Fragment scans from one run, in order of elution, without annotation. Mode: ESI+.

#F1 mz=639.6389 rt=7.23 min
[
639.6381 | 1000
622.3148 | 866
88.1128 | 476
264.2680 | 179
534.5238 | 160
510.1785 | 119
370.3551 | 118
566.2557 | 86
622.4294 | 86
622.3915 | 86
552.5353 | 74
369.3528 | 71
566.3398 | 66
509.1769 | 64
566.2359 | 62
252.2664 | 61
454.1342 | 50
265.2685 | 43
510.2736 | 40
622.4974 | 38
223.0548 | 37
510.2970 | 35
509.2260 | 30
510.2163 | 27
369.3667 | 27
264.2839 | 25
509.3072 | 25
453.2132 | 19
]

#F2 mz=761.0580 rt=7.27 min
[
184.0733 | 1000
761.0540 | 355
579.5355 | 81
185.0767 | 81
580.5391 | 39
492.3454 | 36
369.3521 | 30
124.9999 | 28
]

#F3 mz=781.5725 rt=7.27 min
[
781.5686 | 1000
746.5986 | 517
508.3718 | 375
492.3454 | 247
576.5063 | 205
507.3671 | 184
484.3712 | 157
369.3493 | 121
764.6011 | 103
227.1262 | 102
483.3652 | 91
579.5325 | 86
370.3539 | 84
490.3589 | 68
762.6017 | 59
575.5024 | 59
722.5515 | 50
489.3556 | 43
646.4449 | 42
228.1304 | 40
741.4713 | 40
398.3814 | 35
506.3672 | 34
397.3773 | 32
708.4476 | 31
764.5297 | 31
468.3702 | 31
764.5042 | 30
]

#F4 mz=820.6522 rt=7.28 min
[
762.6005 | 1000
820.6464 | 381
184.0731 | 139
]

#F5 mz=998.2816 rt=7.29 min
[
998.2866 | 1000
371.1013 | 172
355.0710 | 142
429.0885 | 119
445.1212 | 114
963.2480 | 97
503.1076 | 59
281.0507 | 44
341.0187 | 41
519.1372 | 18
359.0313 | 13
297.0854 | 12
741.2017 | 12
299.0632 | 11
415.0392 | 10
266.9986 | 10
223.0611 | 9
725.1646 | 7
667.1653 | 6
285.0081 | 6
575.5079 | 5
947.2218 | 5
577.1194 | 5
]

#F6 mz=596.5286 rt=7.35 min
[
561.4851 | 1000
596.5240 | 604
299.2591 | 535
337.2738 | 371
579.4949 | 118
533.4514 | 103
369.3524 | 70
533.4878 | 31
519.4879 | 30
313.2809 | 29
519.4683 | 26
243.2327 | 26
311.2565 | 23
245.2251 | 21
]

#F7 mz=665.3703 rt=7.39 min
[
567.2622 | 1000
665.3723 | 766
623.3243 | 493
511.2000 | 160
215.1429 | 108
361.0972 | 86
417.1612 | 73
159.0814 | 55
279.1134 | 45
485.2859 | 41
259.0721 | 39
305.0339 | 39
297.1265 | 39
503.2866 | 36
315.1310 | 31
271.2073 | 31
609.3032 | 30
215.0826 | 29
241.0610 | 26
177.0898 | 23
353.1928 | 22
]

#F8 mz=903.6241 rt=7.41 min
[
903.6205 | 1000
799.5125 | 850
219.1744 | 562
743.4479 | 218
564.3465 | 156
850.7019 | 151
581.3425 | 90
742.4399 | 87
362.1709 | 85
782.5123 | 81
632.3279 | 80
686.3830 | 70
525.2829 | 68
346.1765 | 68
217.1588 | 56
363.1810 | 56
524.2764 | 52
307.1147 | 52
163.1119 | 46
798.5079 | 45
249.1846 | 44
816.6393 | 44
688.3945 | 43
788.6052 | 42
687.3918 | 39
580.3367 | 38
830.5417 | 35
630.3188 | 27
]

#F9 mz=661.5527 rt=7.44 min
[
383.3306 | 1000
661.5495 | 791
369.3533 | 192
644.5222 | 49
364.2932 | 37
643.5450 | 26
370.3512 | 24
626.5353 | 23
]

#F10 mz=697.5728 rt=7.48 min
[
369.3514 | 1000
384.3347 | 902
383.3303 | 664
697.5637 | 404
370.3510 | 382
679.5696 | 221
680.5508 | 175
277.2206 | 163
662.5331 | 161
293.2109 | 158
661.5479 | 138
582.5452 | 108
368.3332 | 77
395.3356 | 71
189.1604 | 61
295.2283 | 61
662.5654 | 56
368.3417 | 51
367.3394 | 51
329.2177 | 49
329.2458 | 49
576.5110 | 43
119.0862 | 39
452.3540 | 38
367.3225 | 34
147.1177 | 32
312.1804 | 32
296.2331 | 31
]

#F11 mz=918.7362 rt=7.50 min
[
918.7344 | 1000
883.6968 | 520
589.4818 | 192
865.6871 | 187
901.7043 | 162
627.4579 | 151
761.5957 | 125
801.6241 | 124
645.4665 | 69
605.4761 | 65
277.2158 | 62
545.3815 | 50
573.4868 | 46
591.4930 | 41
505.3482 | 40
644.4547 | 37
507.4046 | 36
607.4827 | 33
467.3739 | 27
606.4810 | 23
293.2118 | 22
609.4550 | 21
847.6829 | 19
783.6011 | 19
587.4614 | 18
590.4810 | 16
629.4754 | 12
900.7226 | 11
]

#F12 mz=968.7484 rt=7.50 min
[
933.7186 | 1000
915.7044 | 729
615.4929 | 198
951.7294 | 192
639.4982 | 133
631.4982 | 123
599.5128 | 119
575.4980 | 114
573.4763 | 99
613.4887 | 92
677.4830 | 92
851.6260 | 85
897.6913 | 84
589.4703 | 83
577.5154 | 76
653.4769 | 62
833.6278 | 60
659.4654 | 59
651.4653 | 56
951.6975 | 54
591.4875 | 52
597.4955 | 51
609.4409 | 50
617.5177 | 42
277.2117 | 42
369.3519 | 41
811.6095 | 40
723.5826 | 39
]

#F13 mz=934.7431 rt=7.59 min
[
881.6902 | 1000
899.7061 | 917
899.6703 | 638
867.7099 | 554
575.4895 | 542
591.5048 | 479
917.6656 | 428
575.5247 | 315
899.7562 | 312
611.4589 | 289
863.6551 | 282
369.3543 | 262
545.3923 | 259
629.4647 | 253
643.4626 | 230
917.7239 | 229
603.4514 | 223
661.4678 | 195
759.6042 | 195
881.7332 | 180
549.5065 | 178
849.7017 | 177
619.4472 | 176
799.6560 | 171
391.2668 | 170
781.6246 | 169
577.5332 | 158
627.4467 | 152
]

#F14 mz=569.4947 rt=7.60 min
[
370.3552 | 1000
369.3520 | 411
552.4478 | 177
183.1017 | 69
165.0905 | 42
147.1165 | 29
184.1070 | 22
161.1339 | 22
]

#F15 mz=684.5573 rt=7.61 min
[
684.5505 | 1000
339.2893 | 460
667.4655 | 279
667.5341 | 274
649.5109 | 188
537.4836 | 103
369.3531 | 95
611.4056 | 88
311.2354 | 72
439.3374 | 72
554.3507 | 72
293.2234 | 69
385.2663 | 60
411.3153 | 57
649.5388 | 52
313.2911 | 44
370.3410 | 43
383.3392 | 37
555.3527 | 36
315.2000 | 35
429.0746 | 32
509.4538 | 31
523.4773 | 29
523.4504 | 26
370.3620 | 24
175.1490 | 22
667.5723 | 22
367.3327 | 21
]

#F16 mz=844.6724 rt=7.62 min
[
844.6641 | 1000
682.6404 | 214
664.6370 | 102
786.6163 | 67
184.0719 | 57
784.6069 | 50
826.6472 | 49
664.6044 | 41
809.6141 | 36
787.5887 | 30
786.5901 | 30
182.1900 | 27
788.6060 | 25
827.5946 | 25
527.3502 | 25
827.6312 | 23
370.3475 | 21
369.3604 | 21
282.2772 | 15
784.5497 | 15
749.5988 | 15
599.4992 | 13
579.5435 | 13
577.5270 | 13
282.3021 | 12
826.5643 | 10
788.6295 | 10
786.6562 | 10
]

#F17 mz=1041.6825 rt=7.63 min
[
1041.6960 | 1000
219.1741 | 286
726.3280 | 101
670.2820 | 90
468.2453 | 76
788.4704 | 72
456.2480 | 71
825.5570 | 70
892.5863 | 65
674.4233 | 57
1024.7415 | 41
575.5090 | 41
1006.6431 | 41
782.3873 | 40
892.5506 | 39
788.4889 | 34
899.5634 | 32
825.5771 | 28
578.5110 | 24
339.2377 | 24
570.3038 | 21
782.4263 | 20
384.1892 | 20
383.3355 | 20
199.1335 | 18
892.6334 | 17
602.3610 | 17
739.5339 | 16
]

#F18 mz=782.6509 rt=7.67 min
[
782.6433 | 1000
509.3830 | 211
747.6117 | 204
577.5204 | 148
483.3652 | 134
227.1291 | 77
397.3839 | 60
491.3734 | 53
184.0740 | 50
369.3512 | 47
765.6345 | 36
723.5043 | 16
765.6061 | 15
390.3110 | 14
764.6221 | 14
578.5156 | 11
397.2224 | 10
641.5729 | 10
729.5648 | 9
265.2465 | 9
370.3627 | 8
389.3180 | 8
764.5528 | 8
745.1940 | 8
353.2291 | 8
511.3764 | 7
383.3658 | 7
333.2093 | 7
]

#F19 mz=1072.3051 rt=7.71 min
[
1072.3014 | 1000
371.1017 | 159
355.0703 | 142
445.1193 | 108
429.0851 | 104
1037.2662 | 80
664.4547 | 71
503.1069 | 56
1037.2975 | 37
184.0748 | 32
341.0179 | 31
519.1362 | 30
281.0505 | 27
577.1170 | 17
682.4988 | 17
663.4423 | 17
297.0790 | 16
663.4632 | 15
665.4478 | 14
813.7026 | 14
665.4763 | 14
736.6109 | 14
799.1947 | 12
266.9994 | 12
593.1644 | 11
667.1663 | 10
681.4924 | 9
221.0837 | 9
]

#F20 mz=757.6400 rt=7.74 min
[
757.6378 | 1000
370.3512 | 144
369.3514 | 90
59.0628 | 50
371.3601 | 49
578.5117 | 36
389.1953 | 20
372.3618 | 19
722.5933 | 18
699.5503 | 16
559.4037 | 14
371.2429 | 12
704.5688 | 11
575.4925 | 10
353.2315 | 10
722.5472 | 9
755.1408 | 9
755.1158 | 8
389.1691 | 8
740.5661 | 7
333.2122 | 7
576.5039 | 7
184.0710 | 6
727.5831 | 6
161.1332 | 6
740.5910 | 6
]

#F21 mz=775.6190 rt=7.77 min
[
370.3551 | 1000
369.3521 | 859
184.0737 | 767
722.5225 | 257
758.5927 | 127
185.0780 | 112
740.5566 | 100
502.3628 | 97
478.3582 | 94
407.1955 | 62
336.2247 | 60
758.6211 | 60
354.2005 | 54
704.5685 | 53
335.2259 | 52
757.6041 | 47
501.3531 | 46
317.2128 | 44
758.5545 | 41
318.2193 | 39
773.0964 | 38
773.2338 | 38
477.3528 | 38
715.5598 | 37
]

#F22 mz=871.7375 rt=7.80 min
[
813.6817 | 1000
184.0726 | 154
811.6574 | 84
]

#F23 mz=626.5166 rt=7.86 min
[
369.3510 | 1000
591.5276 | 218
550.6155 | 73
327.2879 | 65
328.2901 | 56
147.1179 | 50
371.1050 | 40
338.3000 | 38
337.2754 | 38
329.3048 | 28
550.6431 | 24
]

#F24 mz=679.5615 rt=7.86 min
[
383.3316 | 1000
679.5620 | 604
369.3498 | 249
661.5660 | 85
662.5174 | 33
385.3346 | 23
384.3284 | 22
]

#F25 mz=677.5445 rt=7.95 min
[
383.3321 | 1000
677.5516 | 843
617.1865 | 428
369.3499 | 249
291.1966 | 96
558.1802 | 89
309.2102 | 82
308.2291 | 71
660.5310 | 64
383.3757 | 55
368.3393 | 48
617.1543 | 47
659.5629 | 32
123.1303 | 28
367.3269 | 24
365.3307 | 24
305.2369 | 22
]

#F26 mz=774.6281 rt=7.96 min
[
774.6232 | 1000
501.3582 | 575
757.5953 | 487
477.3563 | 201
369.3521 | 197
575.5049 | 149
184.0727 | 62
337.2705 | 29
313.2745 | 25
239.1286 | 22
503.3720 | 21
741.5262 | 20
756.6008 | 19
165.0901 | 18
337.2867 | 16
601.5261 | 16
739.5981 | 15
475.3453 | 15
370.3569 | 13
739.5674 | 12
453.3582 | 12
]

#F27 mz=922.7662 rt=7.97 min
[
922.7636 | 1000
575.5014 | 240
869.7160 | 210
887.7280 | 142
491.3691 | 131
531.4080 | 99
631.4951 | 96
613.4792 | 92
745.6065 | 79
507.4007 | 57
787.6372 | 47
467.3700 | 46
607.4880 | 31
747.6061 | 28
589.4742 | 28
894.7311 | 25
851.7015 | 24
591.5057 | 24
589.4931 | 22
630.4673 | 22
904.6785 | 20
606.4790 | 20
745.5703 | 20
493.3752 | 20
905.7328 | 19
577.5030 | 19
369.3509 | 19
549.4021 | 19
]

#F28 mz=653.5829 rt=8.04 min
[
653.5787 | 1000
383.3556 | 121
369.3568 | 119
635.6138 | 98
59.0620 | 95
635.5309 | 88
635.6285 | 59
59.0712 | 51
379.2986 | 45
370.3638 | 45
355.2885 | 44
397.3348 | 31
]

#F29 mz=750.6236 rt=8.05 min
[
750.6177 | 1000
477.3571 | 205
369.3507 | 153
575.4991 | 127
453.3567 | 115
383.3659 | 44
733.5940 | 43
451.3349 | 35
603.5299 | 28
479.3672 | 26
733.5284 | 19
715.5960 | 18
732.6151 | 17
381.3500 | 15
88.1127 | 15
609.5728 | 14
715.5728 | 13
161.1312 | 13
575.5372 | 12
367.3284 | 12
243.2101 | 10
491.3748 | 10
697.5667 | 9
385.3700 | 9
371.3531 | 9
690.5336 | 8
313.2649 | 8
549.4664 | 8
]

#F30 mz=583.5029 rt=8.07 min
[
369.3512 | 1000
583.5035 | 414
566.5571 | 264
370.3548 | 136
523.4479 | 104
493.3247 | 90
282.2717 | 85
81.0733 | 27
125.1340 | 23
]

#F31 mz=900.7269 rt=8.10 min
[
900.7198 | 1000
883.6984 | 653
589.4821 | 176
627.4613 | 156
865.6914 | 82
277.2164 | 58
847.6896 | 32
882.6898 | 26
573.4836 | 21
609.4447 | 21
577.5222 | 18
611.4627 | 14
615.4814 | 14
571.4730 | 13
]

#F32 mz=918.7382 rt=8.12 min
[
918.7374 | 1000
883.7006 | 230
901.7087 | 124
645.4719 | 116
575.5002 | 83
533.2037 | 60
865.6845 | 57
627.4625 | 53
577.5168 | 51
591.5038 | 38
619.4553 | 24
901.5498 | 23
369.3530 | 23
621.4688 | 22
603.4642 | 21
601.4432 | 21
605.4759 | 17
549.4808 | 15
515.1951 | 13
551.4979 | 12
313.2765 | 11
576.5049 | 11
273.1816 | 10
783.6301 | 10
900.7253 | 9
589.4911 | 9
605.5095 | 9
489.3572 | 8
]

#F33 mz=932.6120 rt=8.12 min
[
932.6162 | 1000
879.7408 | 940
219.1737 | 846
876.5504 | 649
897.7426 | 590
820.4863 | 426
255.1376 | 350
311.2005 | 258
764.4299 | 171
199.0753 | 133
595.4699 | 81
714.4386 | 77
615.4916 | 75
617.5137 | 75
614.4867 | 63
851.7218 | 59
616.5057 | 58
897.6862 | 57
589.4823 | 53
865.6934 | 51
915.6959 | 50
658.3864 | 46
575.5008 | 43
603.5213 | 38
577.5222 | 38
618.5197 | 37
708.3541 | 36
915.7320 | 35
]

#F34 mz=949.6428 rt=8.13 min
[
219.1737 | 1000
876.5482 | 672
932.6120 | 615
820.4846 | 419
255.1378 | 362
311.2003 | 270
764.4256 | 234
199.0745 | 131
914.7403 | 129
896.7420 | 107
602.3233 | 55
367.2653 | 49
658.3951 | 48
708.3676 | 41
931.7380 | 39
932.6907 | 34
]

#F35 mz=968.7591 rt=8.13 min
[
968.7498 | 1000
933.7165 | 132
575.5037 | 107
601.5193 | 66
951.7191 | 58
915.7120 | 46
669.4728 | 35
577.5130 | 30
677.4769 | 28
653.4789 | 28
671.4868 | 27
695.4838 | 27
599.5021 | 21
651.4606 | 15
659.4592 | 13
897.7096 | 9
950.7447 | 9
369.3514 | 7
339.2858 | 7
951.7834 | 6
337.2753 | 6
603.5422 | 6
529.3834 | 6
635.4709 | 5
]

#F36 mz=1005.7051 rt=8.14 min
[
1005.7024 | 1000
932.6121 | 368
311.2003 | 237
876.5512 | 224
219.1743 | 155
255.1375 | 146
820.4893 | 100
988.6730 | 67
764.4246 | 43
367.2625 | 41
423.3248 | 37
199.0761 | 24
658.3905 | 11
714.4454 | 11
602.3212 | 9
952.7458 | 8
]

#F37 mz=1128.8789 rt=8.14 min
[
738.5988 | 1000
369.3513 | 526
703.5671 | 88
721.5815 | 50
335.2216 | 35
685.5519 | 27
317.2131 | 27
370.3560 | 26
737.5950 | 23
]

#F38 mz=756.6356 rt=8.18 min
[
577.5145 | 1000
369.3516 | 167
370.3573 | 66
423.3134 | 56
721.6062 | 49
371.3569 | 39
465.3539 | 35
669.5645 | 25
397.2906 | 24
383.3645 | 21
]

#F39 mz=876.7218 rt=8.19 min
[
876.7228 | 1000
841.6903 | 219
547.4689 | 105
613.4803 | 103
561.4465 | 50
859.7048 | 49
717.5613 | 46
823.6789 | 43
587.4683 | 42
603.4556 | 31
491.3683 | 27
585.4475 | 25
489.3574 | 23
479.3743 | 19
549.4862 | 17
563.4653 | 16
531.4036 | 15
846.6611 | 14
559.4394 | 14
858.7050 | 12
631.4828 | 11
741.5983 | 10
741.6347 | 10
277.2139 | 10
745.5754 | 10
575.5065 | 10
465.3522 | 10
591.5004 | 9
]

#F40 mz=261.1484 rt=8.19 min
[
98.9767 | 1000
159.9948 | 516
227.1806 | 410
159.0213 | 392
159.0017 | 368
99.9796 | 328
177.0422 | 310
160.0409 | 246
159.0390 | 245
178.0185 | 208
141.0341 | 185
140.0011 | 184
222.9012 | 174
165.2035 | 150
140.0105 | 138
101.0097 | 117
222.7969 | 116
226.1898 | 58
177.0078 | 52
56.9719 | 29
]

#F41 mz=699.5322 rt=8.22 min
[
699.5411 | 1000
369.3498 | 653
370.3578 | 340
368.3402 | 289
664.5637 | 212
367.3370 | 171
331.1904 | 93
383.3687 | 61
646.5727 | 53
371.3633 | 53
161.1334 | 50
295.2226 | 46
175.1493 | 39
296.2309 | 37
219.2129 | 36
135.1151 | 33
133.1031 | 32
384.3351 | 30
233.2274 | 30
682.6116 | 28
243.2092 | 28
147.1183 | 27
149.1306 | 26
287.2719 | 24
681.6094 | 23
646.6002 | 22
579.5347 | 21
187.1471 | 21
]

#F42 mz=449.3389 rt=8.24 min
[
59.0638 | 1000
449.3430 | 833
428.3375 | 146
419.3308 | 120
428.8430 | 97
428.3521 | 49
419.3535 | 48
410.3380 | 36
]

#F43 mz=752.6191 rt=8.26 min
[
752.6287 | 1000
383.3667 | 555
479.3711 | 148
453.3584 | 122
369.3500 | 92
577.5195 | 91
717.5834 | 45
493.3918 | 43
563.4987 | 37
398.3875 | 35
399.3886 | 32
397.3818 | 24
161.1337 | 24
699.5746 | 23
735.6024 | 21
694.5609 | 21
735.5527 | 17
551.4966 | 17
243.2061 | 16
301.2925 | 16
215.1793 | 16
335.2202 | 15
203.1786 | 14
505.4798 | 12
317.2091 | 12
299.2725 | 12
481.3782 | 12
257.2266 | 12
]

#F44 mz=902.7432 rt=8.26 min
[
902.7396 | 1000
867.6991 | 276
815.6959 | 183
885.7134 | 174
629.4745 | 72
573.4843 | 69
589.4808 | 68
849.6875 | 61
613.4853 | 59
743.5793 | 58
611.4703 | 53
587.4689 | 49
591.4998 | 40
575.5067 | 37
184.0726 | 33
277.2162 | 28
505.3916 | 20
605.4796 | 16
767.6113 | 16
753.5880 | 13
884.7242 | 13
531.4048 | 13
489.3524 | 12
727.5920 | 10
465.3557 | 10
631.4889 | 9
788.6580 | 9
491.3627 | 9
]

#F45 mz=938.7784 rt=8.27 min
[
391.2845 | 1000
548.5040 | 554
475.4140 | 339
419.3511 | 220
149.0239 | 139
279.1593 | 81
577.5161 | 71
903.7248 | 56
531.4755 | 50
167.0324 | 47
920.7067 | 46
408.3084 | 42
629.4716 | 42
665.5083 | 37
921.7209 | 36
575.5010 | 33
935.7930 | 33
531.4573 | 30
621.4698 | 28
167.0707 | 27
261.1492 | 26
149.0619 | 24
313.2686 | 21
603.4630 | 20
]

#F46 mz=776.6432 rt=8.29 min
[
776.6340 | 1000
503.3726 | 358
759.6106 | 295
477.3584 | 146
577.5216 | 98
184.0737 | 52
369.3529 | 22
339.2893 | 20
313.2735 | 19
165.0902 | 13
59.0629 | 13
774.1785 | 11
718.5753 | 9
239.1308 | 8
383.3702 | 7
]

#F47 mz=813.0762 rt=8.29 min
[
794.6853 | 1000
632.6345 | 415
264.2693 | 293
614.6212 | 142
184.0733 | 126
453.3562 | 72
650.6418 | 69
479.3738 | 61
795.6825 | 58
282.2793 | 39
577.5089 | 37
633.6478 | 30
369.3502 | 30
252.2661 | 29
493.3931 | 26
777.6582 | 22
795.7267 | 21
]

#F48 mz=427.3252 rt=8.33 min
[
427.3280 | 1000
418.3229 | 204
264.2642 | 96
162.9486 | 89
406.3447 | 78
184.0690 | 58
185.1154 | 39
297.2483 | 34
341.0364 | 23
383.1671 | 19
222.0185 | 19
166.0555 | 17
410.2433 | 15
367.0097 | 14
315.2641 | 13
240.0245 | 11
118.9168 | 11
139.1121 | 10
240.0341 | 7
136.9259 | 6
111.1153 | 5
]

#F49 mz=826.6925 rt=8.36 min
[
815.6998 | 1000
809.6240 | 416
184.0737 | 292
575.5050 | 282
778.6066 | 274
553.3854 | 213
493.3849 | 131
369.3545 | 112
654.6161 | 91
467.3719 | 90
791.6531 | 83
529.3887 | 82
808.5915 | 72
816.6926 | 67
577.5178 | 60
605.5518 | 52
487.3490 | 43
466.3681 | 43
767.5881 | 40
632.6428 | 39
525.3530 | 34
465.3161 | 34
808.6634 | 33
391.2926 | 31
370.3551 | 28
646.6302 | 27
601.5380 | 26
739.5318 | 25
]

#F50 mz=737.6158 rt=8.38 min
[
737.6089 | 1000
370.3548 | 315
369.3515 | 289
720.5657 | 45
702.5551 | 38
59.0630 | 36
351.2110 | 28
719.5523 | 21
333.2067 | 17
161.1318 | 15
352.2202 | 15
147.1168 | 13
371.3551 | 11
334.2093 | 8
135.1174 | 8
372.3615 | 8
175.1481 | 8
316.2006 | 7
203.1787 | 7
243.2106 | 7
287.2758 | 6
]

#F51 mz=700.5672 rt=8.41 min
[
700.5610 | 1000
370.3551 | 289
369.3516 | 288
371.3577 | 190
367.3381 | 57
665.5817 | 54
368.3348 | 39
295.2237 | 30
332.2205 | 29
296.2325 | 25
297.2308 | 23
647.5703 | 21
161.1311 | 20
332.1986 | 20
683.5690 | 19
243.2084 | 19
261.2506 | 16
149.1335 | 16
385.3353 | 16
135.1148 | 16
682.5583 | 16
277.2135 | 14
175.1422 | 13
173.1345 | 13
247.2410 | 11
299.2536 | 10
683.6244 | 10
288.2803 | 9
]

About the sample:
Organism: Rattus norvegicus
Material: plasma
Treatment: caloric restriction 40%
Genotype: low capacity runner
Method: reversed phase LC-QTOF
Time: 52 weeks of diet
Feeding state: Fast
Project: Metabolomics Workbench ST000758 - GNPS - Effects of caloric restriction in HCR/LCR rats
